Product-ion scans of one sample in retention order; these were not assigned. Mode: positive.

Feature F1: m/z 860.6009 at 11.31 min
mz,intensity
115.1111,1
190.9008,1
237.1076,1
437.7949,1
840.9133,1
841.5861,1
851.4961,1
856.7217,1
860.6009,100

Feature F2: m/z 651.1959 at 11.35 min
mz,intensity
123.0427,7
233.1155,6
239.0922,7
263.1625,7
323.1480,7
608.4188,12
648.4286,7
649.3513,11
649.4468,24
651.1974,100

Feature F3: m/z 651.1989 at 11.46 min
mz,intensity
123.0424,6
137.0565,11
158.9620,4
195.0989,5
209.0776,5
325.1689,5
606.7094,5
648.1169,7
648.4431,8
648.5229,5
649.3411,6
649.4550,11
651.1991,100

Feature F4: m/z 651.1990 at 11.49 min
mz,intensity
107.9666,6
123.0405,7
164.9217,6
181.0817,5
207.0965,7
209.0778,6
237.1098,6
293.1338,5
295.1526,8
483.2809,6
648.1082,9
648.4354,20
648.4850,9
649.4401,12
651.1982,100

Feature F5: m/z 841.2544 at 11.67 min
mz,intensity
179.0680,4
237.1083,4
839.3213,4
839.3743,4
841.2543,100

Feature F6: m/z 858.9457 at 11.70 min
mz,intensity
115.1119,54
185.1359,50
231.1953,100
841.9318,52
856.5714,46

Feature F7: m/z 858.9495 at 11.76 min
mz,intensity
173.1534,100
840.9236,83
841.5952,92

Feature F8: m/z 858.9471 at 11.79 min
mz,intensity
173.1525,100
181.0888,43
184.8904,41
216.9200,42
856.9995,39

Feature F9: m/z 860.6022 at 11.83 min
mz,intensity
173.1524,2
214.1550,1
243.1734,1
437.3090,1
457.3183,1
841.2552,1
841.5842,1
855.6512,1
857.6145,1
858.0688,1
860.6017,100

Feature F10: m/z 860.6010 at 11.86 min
mz,intensity
175.0340,1
214.1589,1
243.1748,1
267.1531,1
841.2557,2
841.5850,1
859.0681,1
860.6017,100

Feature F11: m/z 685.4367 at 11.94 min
mz,intensity
683.4369,1
685.4363,100

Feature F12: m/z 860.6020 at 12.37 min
mz,intensity
115.1117,1
137.0577,1
173.1512,1
185.1368,1
679.4401,1
854.7068,1
857.9705,1
858.0934,1
858.9584,1
860.6018,100

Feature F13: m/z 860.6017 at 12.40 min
mz,intensity
173.1503,1
184.8866,1
195.0975,1
845.9888,1
858.6197,1
859.0967,1
860.6010,100

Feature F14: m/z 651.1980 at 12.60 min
mz,intensity
90.9770,5
123.0429,10
137.0596,5
197.0801,6
226.9518,5
237.1083,5
329.1622,5
351.1707,7
649.4557,15
651.1970,100

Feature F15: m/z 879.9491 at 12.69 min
mz,intensity
860.2621,22
860.5954,41
860.9421,21
861.2715,10
861.6145,4
879.9494,100

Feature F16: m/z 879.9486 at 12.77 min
mz,intensity
860.2615,26
860.6010,22
860.9291,14
861.2818,8
861.5966,7
879.9506,100

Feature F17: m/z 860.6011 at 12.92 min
mz,intensity
64.9822,1
226.9559,1
858.8318,1
860.6013,100

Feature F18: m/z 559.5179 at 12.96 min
mz,intensity
123.0380,6
132.9871,5
137.0580,7
158.9652,11
181.0836,9
184.9764,6
235.1322,11
253.1079,5
255.1203,7
259.1278,5
557.3123,7
557.3615,9
557.3994,8
559.5171,100

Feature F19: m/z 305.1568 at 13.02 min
mz,intensity
91.0540,10
212.2359,4
303.1397,15
305.1573,100

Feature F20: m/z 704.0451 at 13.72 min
mz,intensity
602.0320,7
644.0084,100
645.0084,14
685.9792,5

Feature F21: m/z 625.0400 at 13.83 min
mz,intensity
393.9698,3
455.9900,2
475.9928,2
477.9889,4
540.0057,12
558.0167,4
622.0289,100
623.0317,18

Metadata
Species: Homo sapiens
Instrument: maXis
Preparation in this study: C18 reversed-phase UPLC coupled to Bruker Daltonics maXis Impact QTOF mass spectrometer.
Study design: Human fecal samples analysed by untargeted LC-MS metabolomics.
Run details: method: C18 reversed-phase UPLC, Bruker maXis Impact QTOF; material: feces
Dataset: ONR - Human- QTOF
Keywords: human, fecal
Repository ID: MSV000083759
